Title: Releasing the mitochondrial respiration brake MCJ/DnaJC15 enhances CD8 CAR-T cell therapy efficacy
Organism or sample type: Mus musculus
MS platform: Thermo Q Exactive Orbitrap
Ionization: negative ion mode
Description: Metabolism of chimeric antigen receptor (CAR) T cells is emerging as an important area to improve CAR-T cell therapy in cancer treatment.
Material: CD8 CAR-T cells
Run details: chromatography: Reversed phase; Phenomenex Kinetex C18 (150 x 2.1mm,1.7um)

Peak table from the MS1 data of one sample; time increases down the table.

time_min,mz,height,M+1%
0.61,245.043,2.0e5,-
0.61,193.035,1.6e5,-
0.61,694.667,7.6e4,-
0.61,78.959,6.5e4,-
0.62,135.030,3.2e5,-
0.62,259.022,1.6e5,-
0.62,445.053,1.5e5,-
0.62,785.003,5.2e4,-
0.62,99.926,5.0e4,-
0.62,80.917,3.5e5,-
0.62,696.664,6.8e4,-
0.62,837.340,6.1e4,-
0.62,565.048,1.2e5,-
0.62,89.970,1.1e5,-
0.62,329.483,1.0e5,-
0.62,836.009,9.8e4,47
0.62,694.001,9.5e4,-
0.62,330.481,6.3e4,-
0.62,693.336,6.1e4,-
0.63,315.042,5.0e5,-
0.63,197.808,4.3e5,7
0.63,70.946,3.2e5,-
0.63,140.976,3.2e5,-
0.63,142.973,2.8e5,-
0.63,195.976,2.3e5,-
0.63,72.943,2.2e5,-
0.63,193.979,1.8e5,-
0.63,87.973,1.7e5,-
0.63,197.973,1.2e5,-
0.63,462.989,7.6e4,37
0.63,836.675,7.4e4,-
0.63,838.672,7.1e4,80
0.63,125.946,6.9e4,-
0.63,219.969,6.7e4,-
0.63,301.983,6.5e4,-
0.63,356.983,6.0e4,-
0.63,338.989,5.9e4,-
0.63,174.956,3.8e5,-
0.63,308.099,3.3e5,15
0.63,184.986,1.4e5,-
0.63,838.006,1.1e5,51
0.63,203.992,1.0e5,-
0.63,695.333,8.0e4,-
0.63,248.979,7.8e4,-
0.63,189.976,7.6e4,-
0.63,498.991,6.3e4,-
0.63,241.012,4.8e4,-
0.64,96.922,3.3e5,-
0.64,164.927,2.9e5,-
0.64,132.886,2.8e5,-
0.64,239.017,2.6e5,-
0.64,82.972,1.7e5,-
0.64,170.832,9.3e4,-
0.64,253.086,9.2e4,-
0.64,550.646,7.2e4,-
0.64,551.645,5.9e4,-
0.64,328.484,5.8e4,-
0.64,146.035,5.0e4,-
0.64,303.980,4.9e4,-
0.64,499.977,4.8e4,-
0.64,80.917,3.9e5,-
0.64,80.975,3.9e5,-
0.64,191.020,3.8e5,-
0.64,169.831,2.6e5,-
0.64,252.076,2.0e5,-
0.64,341.999,2.0e5,-
0.64,159.905,1.5e5,-
0.64,198.954,1.5e5,-
0.64,171.889,1.4e5,-
0.64,165.040,1.1e5,-
0.64,252.942,8.7e4,-
0.64,191.858,8.4e4,-
0.64,158.979,8.2e4,-
0.64,214.049,8.1e4,-
0.64,625.186,8.1e4,-
0.64,379.972,8.0e4,-
0.64,316.045,7.0e4,-
0.64,173.886,5.3e4,-
0.65,133.014,4.0e5,-
0.65,194.906,3.9e5,-
0.65,182.930,3.5e5,-
0.65,154.899,2.9e5,-
0.65,195.051,2.8e5,-
0.65,156.896,2.1e5,-
0.65,189.861,1.7e5,-
0.65,217.096,1.3e5,-
0.65,300.040,1.1e5,-
0.65,158.847,1.1e5,-
0.65,201.802,9.7e4,-
0.65,126.003,9.2e4,-
0.65,200.932,8.6e4,-
0.65,161.842,7.1e4,-
0.65,138.921,6.7e4,-
0.65,198.934,6.1e4,-
0.65,140.918,6.1e4,-
0.65,130.957,5.9e5,-
0.65,262.784,4.9e5,-
0.65,127.001,3.9e5,-
0.65,183.963,3.3e5,-
0.65,264.781,3.2e5,-
0.65,276.055,3.1e5,-
0.65,146.966,3.0e5,-
0.65,260.787,2.8e5,-
0.65,220.939,2.8e5,-
0.65,188.972,2.8e5,-
0.65,334.013,2.7e5,-
0.65,121.944,2.5e5,-
0.65,132.954,2.2e5,-
0.65,189.989,2.0e5,-
0.65,74.025,1.7e5,-
0.65,191.986,8.9e4,-
0.66,242.052,4.4e5,-
0.66,146.947,3.9e5,-
0.66,72.993,3.8e5,-
0.66,260.979,3.6e5,-
0.66,200.965,3.2e5,-
0.66,284.846,2.7e5,-
0.66,219.045,2.6e5,-
0.66,205.018,1.9e5,-
0.66,74.962,1.6e5,-
0.66,211.971,1.5e5,-
0.66,130.051,1.0e5,-
0.66,468.926,5.9e5,-
0.66,528.883,4.7e5,-
0.66,472.920,4.4e5,-
0.66,78.919,4.0e5,-
0.66,222.868,3.8e5,-
0.66,496.808,3.7e5,-
0.66,586.841,3.4e5,-
0.66,530.879,3.1e5,-
0.66,494.810,2.1e5,-
0.66,161.994,1.3e5,-
0.66,380.890,6.0e5,-
0.66,412.808,5.7e5,-
0.66,420.996,5.7e5,-
0.66,472.763,5.6e5,-
0.66,480.795,5.5e5,-
0.66,608.738,5.5e5,-
0.66,504.839,5.1e5,-
0.66,598.709,4.6e5,-
0.66,300.884,4.5e5,-
0.66,160.915,4.3e5,-
0.66,422.993,4.2e5,-
0.66,242.918,4.1e5,-
0.66,438.849,4.1e5,-
0.66,368.864,4.0e5,-
0.66,302.874,3.9e5,-
0.66,436.852,3.8e5,-
0.66,370.862,3.8e5,-
0.66,284.086,3.7e5,-
0.66,358.843,3.6e5,-
0.66,300.877,3.5e5,-
0.66,490.981,3.3e5,-
0.66,620.761,3.2e5,-
0.66,322.069,3.2e5,-
0.66,149.046,3.1e5,-
0.66,497.172,2.7e5,-
0.66,238.091,2.3e5,-
0.66,118.051,1.9e5,-
0.66,352.074,1.6e5,-
0.66,126.905,1.5e5,-
0.67,143.035,6.0e5,-
0.67,628.796,5.2e5,-
0.67,618.767,5.0e5,-
0.67,506.836,4.9e5,-
0.67,626.799,4.9e5,-
0.67,574.824,4.8e5,-
0.67,572.826,4.8e5,-
0.67,172.941,4.7e5,-
0.67,640.814,4.6e5,-
0.67,556.971,4.6e5,-
0.67,319.095,4.5e5,-
0.67,616.770,4.3e5,-
0.67,632.783,4.1e5,-
0.67,710.799,4.1e5,-
0.67,433.022,4.1e5,-
0.67,254.944,4.1e5,-
0.67,365.034,4.0e5,-
0.67,708.802,3.8e5,-
0.67,131.035,3.4e5,-
0.67,552.777,3.4e5,-
0.67,232.897,3.3e5,-
0.67,558.968,3.2e5,-
0.67,191.995,3.2e5,-
0.67,630.786,3.2e5,-
0.67,596.871,2.8e5,-
0.67,368.872,2.8e5,-
0.67,513.028,2.7e5,-
0.67,694.786,2.7e5,-
0.67,426.831,2.6e5,-
0.67,624.959,2.4e5,-
0.67,118.970,2.3e5,-
0.67,568.997,2.1e5,-
0.67,156.028,1.9e5,-
0.67,235.076,1.9e5,-
0.67,614.930,1.8e5,-
0.67,281.037,1.8e5,-
0.67,626.955,1.7e5,-
0.67,436.859,1.4e5,-
0.67,172.023,1.4e5,-
